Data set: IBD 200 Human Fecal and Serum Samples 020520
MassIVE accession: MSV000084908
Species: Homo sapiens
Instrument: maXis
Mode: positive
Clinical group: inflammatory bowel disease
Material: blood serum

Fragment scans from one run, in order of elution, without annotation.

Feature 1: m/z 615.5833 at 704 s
179.1022 251
267.1171 217
302.1437 223
367.2072 180
395.0084 183
612.3564 220
613.2379 220
613.3347 575
613.5498 999

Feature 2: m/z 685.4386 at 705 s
64.9784 56
205.1314 59
323.1854 53
381.1802 48
609.3874 46
611.5484 48
616.3879 43
681.6096 68
682.6074 113
683.4167 66
683.5129 45
683.6225 999

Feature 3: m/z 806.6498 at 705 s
146.9842 124
184.0722 999
185.0747 61
237.1085 48
264.2654 30
349.1958 29
411.2068 30
504.2979 31
603.5306 34
621.4797 53
623.5005 105
625.5088 79
627.5089 40
630.6117 38
670.6061 72
671.6113 30
672.6156 107
673.6154 34
745.4695 81
747.4892 105
749.4075 36
749.4983 129
750.4958 37
804.5288 35

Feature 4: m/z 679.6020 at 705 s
192.0718 550
267.1177 584
351.1772 525
435.3145 533
550.3094 609
676.4275 550
677.3376 500
677.3900 999

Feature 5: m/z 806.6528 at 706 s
86.0975 122
93.0700 39
104.1031 37
146.9819 261
184.0743 999
185.0809 71
219.1439 37
237.1097 40
264.2686 53
283.1243 37
409.2136 37
465.2406 39
621.4756 55
622.4724 48
623.4895 105
625.4982 51
626.5115 52
671.6088 45
672.6201 103
745.4667 37
747.4833 153
748.4764 49
749.5023 117
750.4957 50
803.4727 37
803.6405 39
804.5356 45

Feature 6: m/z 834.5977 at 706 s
86.0938 81
87.1007 62
146.9829 368
184.0745 183
216.9267 66
226.9509 57
463.2511 52
489.2352 78
627.5301 145
649.5074 697
650.5121 399
651.5168 229
722.4698 57
766.5667 61
772.4847 57
773.4922 651
774.5013 231
775.5165 249
776.5222 155
780.5363 137
782.5452 53
832.5708 999
832.6490 535
832.7217 60
834.5864 415

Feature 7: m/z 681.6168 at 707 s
640.5925 151
679.3916 213
679.5819 716
681.6066 999

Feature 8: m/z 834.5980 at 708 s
86.0956 77
146.9810 168
173.0809 46
184.0695 86
226.9520 73
280.0849 73
341.3106 57
628.5252 72
649.5067 491
649.5807 47
650.5078 263
651.5283 104
652.5241 60
773.5086 575
774.4984 290
775.5020 148
775.5297 144
776.5269 119
780.5378 72
831.5579 46
831.6223 50
832.5714 999
832.6522 361

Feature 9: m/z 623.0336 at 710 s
103.0099 137
193.0817 203
209.0780 179
237.1177 164
248.9829 135
264.2700 157
267.1164 265
274.9332 161
279.1168 137
303.0857 137
325.1799 168
393.9668 181
455.9762 239
475.9916 192
477.9858 391
491.1921 150
540.0001 999
558.0087 259
619.3844 157
621.4499 175

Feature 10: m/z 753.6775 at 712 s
125.0023 29
184.0730 999
185.0782 28

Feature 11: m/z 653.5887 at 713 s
163.0738 166
225.0736 183
251.1213 173
264.2673 999
265.2721 176
282.2883 200
337.1637 159
351.1816 193
371.1646 176
650.4352 147
651.2652 195
651.5601 422

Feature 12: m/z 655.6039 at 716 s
90.9785 31
101.0626 36
123.0429 49
132.9866 59
209.0764 48
238.1029 36
249.1155 32
267.1169 35
351.1758 44
423.2673 30
520.2516 32
653.3333 61
653.3755 46
653.5775 999
